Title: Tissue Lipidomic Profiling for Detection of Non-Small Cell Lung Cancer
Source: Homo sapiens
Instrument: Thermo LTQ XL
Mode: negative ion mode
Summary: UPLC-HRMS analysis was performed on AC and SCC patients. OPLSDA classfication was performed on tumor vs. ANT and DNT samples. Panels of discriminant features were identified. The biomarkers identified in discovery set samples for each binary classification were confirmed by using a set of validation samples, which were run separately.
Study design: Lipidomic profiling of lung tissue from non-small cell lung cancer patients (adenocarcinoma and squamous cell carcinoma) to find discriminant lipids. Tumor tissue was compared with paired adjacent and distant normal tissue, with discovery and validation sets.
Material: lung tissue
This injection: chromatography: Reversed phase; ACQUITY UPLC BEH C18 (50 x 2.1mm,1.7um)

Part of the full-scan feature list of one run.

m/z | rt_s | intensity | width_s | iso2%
872.6192 | 620 | 5.6e4 | 13 | -
754.5663 | 621 | 4.4e5 | 27 | -
746.5694 | 621 | 1.4e5 | 16 | -
186.0663 | 621 | 6.8e4 | 14 | -
934.6335 | 622 | 2.3e5 | 53 | -
1157.2506 | 622 | 1.2e5 | 24 | -
220.0622 | 622 | 7.3e4 | 9 | -
234.0664 | 622 | 6.6e4 | 22 | -
281.2486 | 622 | 5.9e4 | 14 | -
867.5958 | 624 | 2.5e5 | 25 | -
772.5871 | 624 | 2.4e5 | 18 | -
829.5832 | 624 | 1.2e5 | 40 | -
744.6114 | 624 | 1.0e5 | 17 | -
129.0544 | 624 | 9.1e4 | 29 | -
173.0346 | 624 | 7.1e4 | 25 | -
367.2642 | 625 | 6.3e4 | 12 | -
192.0303 | 625 | 5.7e4 | 6 | -
822.5792 | 626 | 1.3e5 | 23 | -
187.0615 | 626 | 7.5e4 | 20 | -
876.6342 | 626 | 6.8e4 | 17 | -
235.0625 | 627 | 2.7e5 | 42 | -
133.0129 | 627 | 2.6e5 | 42 | -
663.5773 | 627 | 2.5e5 | 28 | -
909.6276 | 627 | 2.3e5 | 17 | -
900.5952 | 627 | 2.1e5 | 34 | -
136.8618 | 627 | 8.1e4 | 39 | -
948.6204 | 627 | 7.7e4 | 24 | -
746.5115 | 627 | 7.4e4 | 10 | -
852.5778 | 627 | 7.3e4 | 21 | -
224.0572 | 627 | 7.2e4 | 12 | -
866.5918 | 628 | 4.2e5 | 39 | -
730.5638 | 628 | 3.8e5 | 20 | -
158.0349 | 628 | 2.7e5 | 249 | -
651.5021 | 628 | 1.6e5 | 18 | -
652.5447 | 628 | 1.5e5 | 28 | -
923.6492 | 628 | 1.5e5 | 14 | -
859.6708 | 628 | 9.1e4 | 16 | -
845.6330 | 628 | 7.9e4 | 38 | -
773.5912 | 628 | 7.2e4 | 10 | -
655.5524 | 628 | 6.1e4 | 17 | -
902.6059 | 628 | 6.0e4 | 7 | -
872.6521 | 628 | 6.0e4 | 15 | -
653.5481 | 629 | 4.4e5 | 38 | -
795.6401 | 629 | 1.8e5 | 22 | -
115.0023 | 629 | 6.8e4 | 38 | -
732.5679 | 629 | 6.0e4 | 8 | -
311.1688 | 629 | 5.9e4 | 7 | -
908.6240 | 631 | 4.1e5 | 24 | -
832.5262 | 631 | 1.4e5 | 25 | 77
832.5413 | 631 | 1.0e5 | 28 | -
788.4698 | 631 | 8.1e4 | 44 | -
843.6316 | 631 | 7.3e4 | 41 | -
946.6409 | 631 | 5.8e4 | 12 | -
962.6811 | 631 | 5.6e4 | 8 | -
662.5741 | 632 | 5.2e5 | 34 | -
766.5691 | 632 | 8.3e4 | 17 | -
150.0297 | 632 | 8.0e4 | 62 | -
871.6177 | 632 | 8.0e4 | 17 | -
820.5880 | 632 | 7.3e4 | 20 | -
191.0096 | 632 | 6.3e4 | 28 | -
210.0414 | 632 | 6.0e4 | 12 | -
976.6501 | 633 | 2.8e5 | 16 | -
626.5284 | 633 | 2.8e5 | 25 | -
654.5508 | 633 | 2.1e5 | 35 | -
901.5992 | 633 | 1.4e5 | 32 | -
680.5651 | 633 | 1.4e5 | 32 | -
738.5434 | 633 | 6.4e4 | 13 | -
147.0296 | 634 | 8.1e4 | 68 | -
846.6353 | 634 | 7.7e4 | 12 | -
313.2386 | 634 | 6.8e4 | 176 | -
218.0465 | 634 | 6.3e4 | 21 | -
233.0465 | 634 | 6.2e4 | 19 | -
162.9814 | 635 | 7.4e4 | 50 | -
678.5580 | 636 | 1.7e5 | 34 | -
731.5673 | 636 | 1.5e5 | 22 | -
117.0192 | 636 | 8.6e4 | 40 | -
224.0462 | 636 | 6.6e4 | 9 | -
756.5778 | 637 | 3.7e5 | 35 | 17
679.5636 | 637 | 3.5e5 | 31 | -
152.0341 | 637 | 8.6e4 | 65 | -
1035.6714 | 637 | 6.7e4 | 21 | -
185.0348 | 637 | 6.6e4 | 175 | -
171.1018 | 637 | 6.4e4 | 26 | -
681.5666 | 637 | 6.0e4 | 20 | -
688.5893 | 639 | 6.6e5 | 42 | -
705.5795 | 639 | 3.2e5 | 35 | -
1014.7134 | 639 | 1.5e5 | 19 | -
746.5118 | 639 | 6.3e4 | 16 | -
210.0302 | 639 | 5.9e4 | 38 | -
202.0251 | 640 | 5.6e4 | 17 | -
924.6167 | 641 | 6.0e4 | 21 | -
764.5865 | 642 | 1.3e5 | 24 | -
690.5961 | 642 | 1.1e5 | 41 | -
232.9879 | 642 | 7.0e4 | 171 | -
774.5376 | 643 | 2.2e5 | 37 | -
881.6761 | 643 | 1.5e5 | 29 | -
706.5826 | 643 | 1.4e5 | 40 | -
856.6077 | 643 | 9.1e4 | 59 | -
236.0573 | 644 | 7.6e4 | 67 | -
958.6395 | 646 | 1.2e5 | 28 | -
